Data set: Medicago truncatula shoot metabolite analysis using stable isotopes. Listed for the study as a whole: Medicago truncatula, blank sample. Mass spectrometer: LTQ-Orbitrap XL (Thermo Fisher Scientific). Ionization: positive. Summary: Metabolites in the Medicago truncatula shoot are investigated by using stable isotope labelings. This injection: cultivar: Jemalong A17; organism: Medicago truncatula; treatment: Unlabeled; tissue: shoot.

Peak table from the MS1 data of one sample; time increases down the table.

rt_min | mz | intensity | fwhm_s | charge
53.05 | 1003.247 | 5.7e5 | 30 | 1
53.05 | 114.036 | 3.0e5 | 44 | -
53.05 | 114.147 | 2.9e5 | 44 | -
53.05 | 114.258 | 2.5e5 | 21 | -
53.05 | 998.291 | 2.5e5 | 62 | 1
53.05 | 692.496 | 1.9e5 | 9 | 1
53.05 | 669.420 | 1.7e5 | 9 | 1
53.05 | 1039.318 | 1.4e5 | 67 | -
53.05 | 114.369 | 1.4e5 | 46 | -
53.09 | 486.395 | 6.1e5 | 9 | 1
53.09 | 441.337 | 2.1e5 | 16 | 1
53.16 | 479.294 | 5.9e5 | 6 | -
53.16 | 235.181 | 3.8e5 | 11 | -
53.16 | 113.247 | 2.6e5 | 13 | -
53.16 | 113.358 | 2.4e5 | 11 | -
53.16 | 113.469 | 2.3e5 | 11 | -
53.16 | 710.508 | 2.2e5 | 9 | 1
53.16 | 727.514 | 1.0e5 | 13 | -
53.19 | 463.319 | 3.4e5 | 16 | 1
53.19 | 885.333 | 1.4e5 | 11 | 1
53.19 | 908.409 | 1.3e5 | 9 | 1
53.31 | 827.493 | 1.9e5 | 18 | 1
53.35 | 732.564 | 3.6e5 | 25 | 1
53.35 | 777.622 | 2.4e5 | 23 | 1
53.35 | 114.258 | 2.2e5 | 28 | -
53.35 | 1040.318 | 1.3e5 | 72 | 1
53.35 | 850.569 | 1.1e5 | 16 | 1
53.39 | 754.546 | 3.0e5 | 23 | 1
53.43 | 617.421 | 6.5e5 | 16 | 1
53.43 | 639.403 | 4.2e5 | 16 | 1
53.43 | 615.406 | 2.9e5 | 16 | 1
53.43 | 961.588 | 1.4e5 | 23 | 1
53.46 | 984.664 | 1.0e5 | 21 | 1
53.70 | 829.509 | 5.0e5 | 21 | 1
53.70 | 852.585 | 4.6e5 | 23 | 1
53.70 | 824.554 | 2.4e5 | 26 | 1
53.81 | 695.545 | 3.3e5 | 55 | 1
53.81 | 756.555 | 1.5e5 | 155 | -
53.85 | 711.540 | 1.4e5 | 55 | -
53.97 | 465.335 | 2.4e5 | 13 | 1
